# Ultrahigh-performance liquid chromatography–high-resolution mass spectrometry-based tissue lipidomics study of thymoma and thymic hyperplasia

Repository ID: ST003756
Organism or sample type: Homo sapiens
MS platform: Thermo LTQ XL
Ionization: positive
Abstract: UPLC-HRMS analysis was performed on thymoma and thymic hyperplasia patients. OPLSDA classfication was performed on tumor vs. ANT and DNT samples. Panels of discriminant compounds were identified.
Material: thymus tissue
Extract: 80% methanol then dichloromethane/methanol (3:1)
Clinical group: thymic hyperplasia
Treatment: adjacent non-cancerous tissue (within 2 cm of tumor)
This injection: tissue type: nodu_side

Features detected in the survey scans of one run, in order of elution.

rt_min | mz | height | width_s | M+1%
14.29 | 972.731 | 1.7e4 | 7 | 75
14.29 | 732.587 | 7.0e3 | 9 | 58
14.29 | 892.675 | 7.0e3 | 9 | -
14.29 | 203.423 | 6.7e3 | 15 | -
14.29 | 1017.623 | 5.0e3 | 7 | 58
14.29 | 973.788 | 4.8e3 | 27 | -
14.29 | 738.622 | 3.7e3 | 6 | -
14.29 | 203.674 | 3.4e3 | 14 | -
14.31 | 814.664 | 1.6e4 | 14 | -
14.31 | 196.828 | 9.1e3 | 8 | -
14.31 | 198.704 | 6.8e3 | 17 | -
14.31 | 429.123 | 4.7e3 | 6 | -
14.31 | 649.621 | 4.0e3 | 5 | -
14.31 | 191.085 | 3.9e3 | 105 | -
14.31 | 617.935 | 3.3e3 | 7 | -
14.32 | 198.702 | 5.1e3 | 30 | -
14.32 | 813.565 | 4.3e3 | 9 | -
14.34 | 787.572 | 1.2e4 | 9 | 68
14.34 | 812.653 | 9.4e3 | 11 | 105
14.34 | 813.795 | 5.3e3 | 9 | -
14.34 | 893.677 | 4.3e3 | 9 | -
14.34 | 769.658 | 3.6e3 | 8 | -
14.36 | 639.638 | 2.8e4 | 9 | 37
14.36 | 842.659 | 1.6e4 | 13 | 63
14.36 | 925.616 | 9.1e3 | 11 | 42
14.36 | 787.423 | 4.4e3 | 7 | 86
14.36 | 780.632 | 4.0e3 | 44 | -
14.38 | 857.629 | 6.9e4 | 10 | 43
14.38 | 632.632 | 4.8e4 | 7 | 41
14.38 | 809.648 | 4.4e4 | 10 | 47
14.38 | 946.715 | 3.4e4 | 8 | 61
14.38 | 826.673 | 1.6e4 | 7 | 55
14.38 | 799.644 | 1.5e4 | 8 | 113
14.38 | 196.920 | 1.3e4 | 10 | -
14.38 | 991.607 | 6.8e3 | 11 | 75
14.38 | 197.170 | 6.5e3 | 10 | -
14.38 | 787.348 | 5.5e3 | 6 | 104
14.38 | 470.418 | 5.4e3 | 68 | -
14.38 | 825.619 | 5.2e3 | 10 | -
14.38 | 787.431 | 5.1e3 | 5 | 94
14.38 | 787.987 | 4.9e3 | 5 | -
14.38 | 788.828 | 4.4e3 | 8 | -
14.38 | 197.045 | 4.3e3 | 7 | -
14.38 | 787.409 | 4.3e3 | 7 | 94
14.38 | 787.387 | 4.3e3 | 5 | 102
14.38 | 790.241 | 4.1e3 | 7 | -
14.38 | 829.634 | 4.1e3 | 11 | -
14.38 | 787.364 | 3.7e3 | 4 | 90
14.38 | 788.844 | 3.4e3 | 5 | -
14.38 | 576.569 | 3.4e3 | 10 | -
14.39 | 691.669 | 3.7e4 | 9 | 35
14.39 | 839.696 | 2.9e4 | 8 | 47
14.39 | 1193.473 | 6.3e3 | 4 | 97
14.39 | 628.599 | 5.5e3 | 7 | 44
14.39 | 788.796 | 5.2e3 | 9 | 74
14.39 | 787.442 | 4.8e3 | 8 | 69
14.39 | 787.399 | 4.8e3 | 7 | 85
14.39 | 675.638 | 4.7e3 | 7 | -
14.39 | 808.663 | 4.0e3 | 22 | -
14.41 | 196.829 | 1.2e4 | 4 | -
14.41 | 273.493 | 7.9e3 | 10 | -
14.41 | 787.514 | 7.2e3 | 6 | 80
14.41 | 866.658 | 6.7e3 | 9 | 51
14.41 | 794.813 | 4.9e3 | 35 | -
14.41 | 429.138 | 4.6e3 | 5 | -
14.42 | 196.825 | 1.1e4 | 9 | -
14.42 | 813.625 | 5.8e3 | 9 | -
14.42 | 495.567 | 3.5e3 | 32 | -
14.42 | 788.804 | 3.4e3 | 5 | -
14.44 | 800.658 | 2.6e4 | 7 | 49
14.44 | 602.585 | 1.2e4 | 10 | -
14.44 | 654.564 | 1.1e4 | 15 | 50
14.44 | 603.588 | 8.8e3 | 6 | -
14.44 | 814.651 | 6.5e3 | 8 | -
14.44 | 664.622 | 3.6e3 | 6 | -
14.46 | 682.596 | 2.3e4 | 11 | -
14.46 | 868.675 | 6.6e3 | 18 | 62
14.46 | 800.673 | 6.0e3 | 9 | -
14.46 | 813.608 | 5.3e3 | 9 | -
14.46 | 794.803 | 4.1e3 | 10 | -
14.46 | 118.122 | 4.0e3 | 39 | -
14.46 | 642.577 | 3.8e3 | 6 | -
14.47 | 196.820 | 8.8e3 | 5 | -
14.47 | 972.783 | 6.2e3 | 21 | -
14.47 | 686.554 | 4.1e3 | 40 | -
14.47 | 692.617 | 3.6e3 | 9 | -
14.49 | 504.511 | 7.9e3 | 13 | 34
14.49 | 924.741 | 4.6e3 | 6 | -
14.51 | 698.253 | 3.2e4 | 11 | 49
14.51 | 545.458 | 5.2e3 | 28 | -
14.52 | 223.148 | 9.5e3 | 58 | -
14.52 | 683.599 | 7.6e3 | 13 | -
14.52 | 780.669 | 5.3e3 | 16 | 61
14.52 | 654.600 | 4.3e3 | 11 | -
14.52 | 158.117 | 3.6e3 | 41 | -
14.52 | 244.190 | 3.3e3 | 71 | -
14.54 | 800.614 | 2.2e4 | 7 | 44
14.54 | 632.606 | 6.2e3 | 31 | -
14.54 | 719.599 | 4.7e3 | 34 | -
14.54 | 626.570 | 4.7e3 | 18 | -
14.54 | 670.596 | 3.9e3 | 28 | -
14.54 | 991.834 | 3.5e3 | 15 | -
14.56 | 855.737 | 8.6e3 | 7 | 55
14.56 | 494.563 | 7.6e3 | 47 | -
14.56 | 748.582 | 4.4e3 | 6 | 48
14.56 | 955.775 | 3.9e3 | 21 | -
14.56 | 778.654 | 3.5e3 | 29 | -
14.58 | 658.621 | 5.9e3 | 18 | -
14.58 | 777.777 | 4.3e3 | 12 | -
14.58 | 964.814 | 3.9e3 | 10 | -
14.58 | 634.622 | 3.7e3 | 12 | -
14.58 | 650.645 | 3.3e3 | 21 | -
14.59 | 706.596 | 3.2e4 | 7 | 39
14.59 | 824.613 | 1.2e4 | 7 | 56
14.59 | 134.986 | 8.5e3 | 104 | -
14.59 | 952.813 | 7.2e3 | 12 | 79
14.59 | 990.829 | 5.4e3 | 13 | -
14.59 | 726.622 | 3.9e3 | 61 | -
14.59 | 196.154 | 3.9e3 | 35 | -
14.59 | 648.655 | 3.5e3 | 7 | -
14.59 | 307.054 | 3.4e3 | 35 | -
14.59 | 180.080 | 3.3e3 | 24 | -
14.61 | 760.642 | 7.6e3 | 10 | 39
14.61 | 806.683 | 5.7e3 | 19 | 59
14.61 | 740.637 | 5.4e3 | 28 | 55
14.61 | 962.799 | 4.5e3 | 14 | -
14.61 | 648.648 | 3.8e3 | 7 | -
14.61 | 429.136 | 3.5e3 | 19 | -
14.61 | 487.037 | 3.5e3 | 24 | -
14.63 | 829.720 | 1.4e4 | 6 | 53
14.63 | 550.626 | 1.2e4 | 34 | 47
14.63 | 718.595 | 9.5e3 | 28 | -
14.63 | 768.669 | 8.0e3 | 13 | 52
14.63 | 924.783 | 7.1e3 | 13 | -
14.63 | 592.600 | 7.1e3 | 6 | -
14.63 | 638.653 | 6.5e3 | 7 | -
14.63 | 790.556 | 6.1e3 | 34 | -
14.63 | 725.674 | 6.1e3 | 10 | 64
14.63 | 1046.781 | 3.9e3 | 12 | -
14.65 | 522.595 | 2.1e4 | 22 | 31
14.65 | 766.653 | 2.0e4 | 10 | 55
14.65 | 845.699 | 1.7e4 | 7 | 57
14.65 | 880.736 | 1.2e4 | 6 | 63
14.65 | 806.645 | 6.7e3 | 8 | -
14.65 | 1122.785 | 3.7e3 | 7 | -
14.65 | 1072.798 | 3.6e3 | 11 | -
14.65 | 593.595 | 3.6e3 | 8 | -
14.65 | 894.694 | 3.4e3 | 13 | 57
14.66 | 572.486 | 1.5e4 | 25 | 39
14.66 | 643.632 | 8.6e3 | 57 | -
14.66 | 951.801 | 7.6e3 | 14 | -
14.66 | 954.772 | 5.3e3 | 22 | -
14.66 | 690.600 | 3.6e3 | 6 | -
14.66 | 826.629 | 3.3e3 | 7 | -
14.68 | 794.685 | 3.5e4 | 9 | 44
14.68 | 660.638 | 2.7e4 | 24 | 41
14.68 | 196.824 | 8.3e3 | 6 | -
14.68 | 186.148 | 4.7e3 | 7 | -
14.70 | 860.269 | 4.1e4 | 6 | 71
14.70 | 820.699 | 2.2e4 | 12 | 61
14.70 | 792.669 | 1.1e4 | 10 | 55
14.70 | 184.180 | 6.3e3 | 42 | -
14.70 | 666.636 | 4.6e3 | 12 | 47
14.70 | 532.543 | 4.4e3 | 12 | -
14.70 | 859.646 | 4.3e3 | 5 | -
14.70 | 925.787 | 4.0e3 | 15 | -
14.70 | 635.643 | 3.8e3 | 20 | -
14.71 | 827.697 | 2.7e4 | 21 | 46
14.71 | 978.830 | 7.4e3 | 16 | 69
14.71 | 1000.814 | 3.4e3 | 21 | -
14.75 | 950.799 | 1.1e4 | 16 | -
14.75 | 960.730 | 8.8e3 | 7 | 46
14.75 | 600.518 | 8.1e3 | 31 | -
14.77 | 846.619 | 2.7e4 | 13 | 43
14.77 | 598.575 | 2.0e4 | 58 | -
14.77 | 823.663 | 1.2e4 | 8 | 43
14.77 | 238.094 | 1.1e4 | 118 | -
14.77 | 653.653 | 8.8e3 | 6 | 34
14.77 | 974.798 | 7.2e3 | 26 | -
14.77 | 939.781 | 6.3e3 | 11 | -
14.77 | 198.706 | 6.0e3 | 19 | -
14.77 | 802.714 | 5.8e3 | 8 | -
14.77 | 922.768 | 4.3e3 | 20 | 65
14.77 | 1025.822 | 4.0e3 | 9 | -
14.77 | 960.818 | 3.4e3 | 12 | -
14.77 | 1005.623 | 3.3e3 | 6 | -
14.78 | 833.708 | 3.0e4 | 7 | 52
14.78 | 878.696 | 2.8e4 | 7 | 47
14.78 | 608.596 | 2.3e4 | 7 | 40
14.78 | 871.644 | 1.8e4 | 7 | 44
14.78 | 948.783 | 1.2e4 | 16 | 69
14.78 | 196.827 | 8.4e3 | 21 | -
14.78 | 640.621 | 7.7e3 | 16 | 43
14.78 | 100.075 | 3.4e3 | 33 | -
14.78 | 200.423 | 3.3e3 | 7 | -
14.80 | 815.673 | 6.5e3 | 5 | -
14.80 | 198.702 | 5.9e3 | 9 | -
14.80 | 673.537 | 5.6e3 | 25 | -
14.80 | 946.767 | 5.2e3 | 41 | -
14.80 | 1026.826 | 5.1e3 | 10 | -
14.80 | 859.722 | 4.2e3 | 10 | -
14.80 | 977.818 | 3.9e3 | 37 | -
14.80 | 939.631 | 3.8e3 | 4 | -
14.80 | 737.543 | 3.4e3 | 29 | -
14.82 | 620.632 | 4.2e4 | 6 | 33
14.82 | 679.669 | 1.9e4 | 6 | 47
14.82 | 776.651 | 1.6e4 | 7 | 43
14.82 | 100.111 | 1.5e4 | 32 | -
14.82 | 579.532 | 6.9e3 | 8 | 41
14.82 | 872.714 | 6.0e3 | 5 | -
14.82 | 752.637 | 4.8e3 | 16 | -
14.82 | 920.752 | 4.7e3 | 15 | -
14.82 | 678.637 | 4.5e3 | 7 | -
14.82 | 104.114 | 3.8e3 | 22 | -
14.82 | 687.555 | 3.4e3 | 30 | -
14.82 | 803.666 | 3.4e3 | 7 | -
14.82 | 682.484 | 3.3e3 | 29 | -
14.84 | 852.680 | 1.7e4 | 6 | 45
14.84 | 667.506 | 1.3e4 | 8 | 38
14.84 | 828.678 | 8.0e3 | 21 | -
14.84 | 975.801 | 5.3e3 | 21 | -
14.84 | 850.710 | 5.1e3 | 5 | -
14.84 | 754.653 | 4.7e3 | 16 | 62
14.84 | 635.498 | 4.7e3 | 6 | -
14.84 | 194.060 | 4.6e3 | 80 | -
14.84 | 818.684 | 3.6e3 | 13 | -
14.84 | 294.982 | 3.6e3 | 35 | -
14.84 | 151.061 | 3.4e3 | 31 | -
14.85 | 619.525 | 2.1e4 | 7 | 33
14.85 | 638.606 | 7.9e3 | 6 | 37
14.85 | 876.726 | 4.4e3 | 10 | -
14.85 | 629.552 | 4.2e3 | 53 | -
14.85 | 601.521 | 4.0e3 | 23 | -
14.85 | 947.770 | 3.5e3 | 40 | -
14.87 | 668.617 | 6.9e4 | 6 | 36
14.87 | 666.601 | 2.4e4 | 12 | 48
14.87 | 694.632 | 1.0e4 | 13 | 40
14.87 | 568.564 | 9.9e3 | 53 | 42
14.87 | 831.692 | 8.7e3 | 8 | 62
14.87 | 846.700 | 6.6e3 | 5 | 58
14.87 | 732.611 | 5.5e3 | 32 | 49
14.87 | 936.762 | 3.9e3 | 44 | -
14.89 | 680.478 | 2.9e4 | 32 | 43
14.89 | 854.696 | 1.0e4 | 7 | 50
14.89 | 786.679 | 9.5e3 | 6 | -
14.89 | 902.740 | 7.2e3 | 25 | 76
14.89 | 663.451 | 4.7e3 | 26 | 60
14.89 | 645.540 | 4.2e3 | 6 | -
14.89 | 996.305 | 3.6e3 | 6 | -
14.91 | 530.345 | 1.3e4 | 38 | -
14.91 | 662.642 | 9.1e3 | 7 | 39
14.91 | 198.708 | 5.7e3 | 15 | -
14.91 | 1001.820 | 5.3e3 | 10 | 66
14.91 | 878.740 | 3.6e3 | 25 | -
14.91 | 824.693 | 3.3e3 | 8 | 71
14.92 | 1136.800 | 4.0e4 | 7 | 70
14.92 | 677.690 | 3.9e4 | 6 | 37
14.92 | 1153.825 | 1.3e4 | 6 | 56
14.92 | 378.999 | 7.2e3 | 16 | -
14.92 | 736.540 | 6.3e3 | 29 | -
14.92 | 518.454 | 4.6e3 | 36 | 42
14.92 | 610.538 | 3.7e3 | 24 | -
14.92 | 722.627 | 3.5e3 | 16 | -
14.92 | 856.721 | 3.5e3 | 6 | -
14.92 | 280.263 | 3.4e3 | 28 | -
14.94 | 798.679 | 3.6e4 | 6 | 40
14.94 | 628.549 | 9.1e3 | 52 | -
14.94 | 580.600 | 7.9e3 | 7 | 41
14.94 | 318.943 | 4.0e3 | 24 | -
14.94 | 159.149 | 3.4e3 | 36 | -
14.94 | 1158.780 | 3.3e3 | 6 | -
14.96 | 932.789 | 3.2e4 | 12 | 62
14.96 | 860.730 | 7.1e3 | 30 | -
14.96 | 464.371 | 4.4e3 | 33 | -
14.96 | 628.599 | 3.4e3 | 15 | -
14.98 | 830.705 | 2.0e4 | 7 | -
14.98 | 956.788 | 1.8e4 | 9 | 57
14.98 | 685.614 | 1.5e4 | 17 | -
14.98 | 904.757 | 1.2e4 | 21 | 68
14.98 | 692.616 | 4.7e3 | 7 | -
14.99 | 958.804 | 3.0e4 | 9 | 56
14.99 | 656.580 | 2.1e4 | 41 | -
14.99 | 744.668 | 1.1e4 | 8 | 53
14.99 | 928.756 | 8.0e3 | 15 | 65
14.99 | 992.844 | 5.4e3 | 13 | 64
14.99 | 566.549 | 3.5e3 | 49 | -
15.01 | 930.773 | 2.7e4 | 12 | 55
15.01 | 803.699 | 2.3e4 | 6 | 47
15.01 | 844.675 | 2.2e4 | 10 | 56
15.01 | 818.660 | 2.1e4 | 7 | 48
15.01 | 716.637 | 9.7e3 | 8 | 37
15.01 | 887.749 | 7.6e3 | 25 | -
15.01 | 800.302 | 5.9e3 | 17 | 72
15.01 | 623.642 | 4.6e3 | 4 | -
15.01 | 560.574 | 4.0e3 | 6 | -
15.03 | 941.797 | 2.0e4 | 22 | 36
15.03 | 652.663 | 4.4e3 | 11 | -
15.03 | 624.234 | 4.0e3 | 53 | -
15.03 | 429.155 | 3.5e3 | 9 | -
15.05 | 815.643 | 2.1e4 | 8 | -
15.05 | 652.657 | 7.0e3 | 6 | -
15.06 | 974.746 | 2.7e4 | 8 | 63
15.06 | 894.691 | 1.1e4 | 8 | 47
15.06 | 953.647 | 1.0e4 | 11 | 55
15.06 | 1019.638 | 9.1e3 | 9 | 53
15.06 | 797.688 | 5.4e3 | 8 | -
15.08 | 815.444 | 6.5e3 | 4 | 196
15.08 | 815.469 | 5.3e3 | 5 | 147
15.08 | 815.423 | 5.1e3 | 6 | -
15.08 | 816.817 | 4.8e3 | 7 | -
15.08 | 794.804 | 4.6e3 | 15 | -
15.08 | 776.267 | 4.4e3 | 16 | 66
15.08 | 204.053 | 3.7e3 | 4 | -
15.08 | 816.848 | 3.6e3 | 4 | -
15.08 | 818.414 | 3.3e3 | 4 | -
15.10 | 837.678 | 5.0e4 | 8 | 53
15.10 | 604.600 | 2.1e4 | 6 | 27
15.10 | 827.675 | 1.4e4 | 7 | 99
15.10 | 203.927 | 1.2e4 | 8 | -
15.10 | 657.583 | 8.0e3 | 37 | -
15.10 | 273.493 | 8.0e3 | 10 | -
15.10 | 644.592 | 7.5e3 | 6 | 33
15.10 | 608.632 | 7.2e3 | 7 | -
15.10 | 204.178 | 5.9e3 | 8 | -
15.10 | 198.701 | 5.2e3 | 14 | -
15.10 | 814.699 | 5.1e3 | 5 | -
15.10 | 853.652 | 4.0e3 | 7 | -
15.10 | 146.165 | 3.6e3 | 11 | -
15.10 | 198.697 | 3.5e3 | 12 | -
15.10 | 816.018 | 3.5e3 | 5 | -
15.11 | 815.670 | 3.7e4 | 9 | 57
15.11 | 828.689 | 2.9e4 | 7 | 54
15.11 | 196.825 | 1.1e4 | 5 | -
15.11 | 631.618 | 9.5e3 | 13 | -
15.11 | 815.600 | 7.8e3 | 8 | -
15.11 | 599.578 | 7.7e3 | 58 | -
15.11 | 815.804 | 6.5e3 | 6 | -
15.11 | 265.195 | 6.3e3 | 82 | -
15.11 | 815.556 | 5.8e3 | 7 | 77
15.11 | 670.607 | 5.4e3 | 11 | -
15.11 | 429.164 | 4.5e3 | 12 | -
15.11 | 144.065 | 3.7e3 | 34 | -
15.11 | 617.994 | 3.7e3 | 10 | -
15.11 | 700.259 | 3.6e3 | 7 | -
15.11 | 816.552 | 3.4e3 | 5 | -
15.13 | 708.611 | 3.8e4 | 10 | 40
15.13 | 198.708 | 5.6e3 | 9 | -
15.14 | 762.658 | 1.4e4 | 9 | 61
15.14 | 734.627 | 9.9e3 | 9 | 45
15.14 | 692.653 | 7.7e3 | 8 | -
15.14 | 482.952 | 5.8e3 | 5 | -
15.14 | 701.569 | 5.4e3 | 34 | 58
15.16 | 736.643 | 6.1e4 | 9 | 42
15.16 | 912.762 | 2.1e4 | 38 | 62
15.16 | 789.674 | 6.6e3 | 11 | -
15.16 | 532.543 | 6.6e3 | 10 | 47
15.16 | 838.705 | 5.8e3 | 6 | -
15.16 | 805.809 | 5.8e3 | 9 | 60
15.16 | 884.732 | 4.6e3 | 20 | -
15.16 | 644.636 | 4.3e3 | 47 | -
15.16 | 911.748 | 4.2e3 | 16 | -
15.16 | 936.807 | 3.6e3 | 12 | -
15.16 | 710.659 | 3.4e3 | 7 | -
15.18 | 196.827 | 1.1e4 | 10 | -
15.18 | 886.746 | 1.0e4 | 25 | -
15.18 | 870.691 | 1.0e4 | 8 | 63
15.18 | 910.746 | 6.8e3 | 11 | 58
15.18 | 820.698 | 6.1e3 | 24 | -
15.18 | 922.767 | 5.0e3 | 13 | 73
15.18 | 880.757 | 4.7e3 | 43 | -
15.18 | 773.650 | 4.4e3 | 6 | -
15.18 | 338.341 | 4.2e3 | 56 | -
15.18 | 861.734 | 4.2e3 | 33 | -
15.18 | 151.096 | 3.8e3 | 7 | -
15.18 | 608.668 | 3.7e3 | 6 | -
15.19 | 802.630 | 5.0e4 | 7 | 40
15.19 | 934.287 | 1.2e4 | 6 | 76
15.19 | 950.799 | 1.1e4 | 12 | 46
15.19 | 684.647 | 6.6e3 | 11 | 35
15.19 | 977.817 | 6.1e3 | 9 | 49
15.19 | 852.644 | 4.6e3 | 6 | -
15.19 | 747.631 | 4.0e3 | 19 | -
15.19 | 949.787 | 3.5e3 | 21 | -
15.19 | 610.540 | 3.4e3 | 9 | -
15.21 | 938.777 | 1.5e4 | 13 | 49
15.21 | 976.815 | 5.8e3 | 18 | -
15.21 | 628.586 | 3.3e3 | 9 | -
15.23 | 822.715 | 1.2e4 | 12 | 48
15.23 | 857.752 | 1.1e4 | 7 | 48
15.23 | 597.599 | 1.0e4 | 56 | -
15.23 | 834.675 | 1.0e4 | 5 | 40
15.23 | 768.668 | 8.6e3 | 14 | -
15.23 | 896.711 | 5.0e3 | 5 | -
15.23 | 661.642 | 4.2e3 | 10 | -
15.23 | 429.158 | 3.6e3 | 6 | -
15.23 | 753.707 | 3.4e3 | 6 | -
15.23 | 194.117 | 3.4e3 | 16 | -
15.25 | 620.632 | 5.4e4 | 6 | 31
15.25 | 560.574 | 2.1e4 | 7 | 38
15.25 | 637.658 | 2.0e4 | 6 | 37
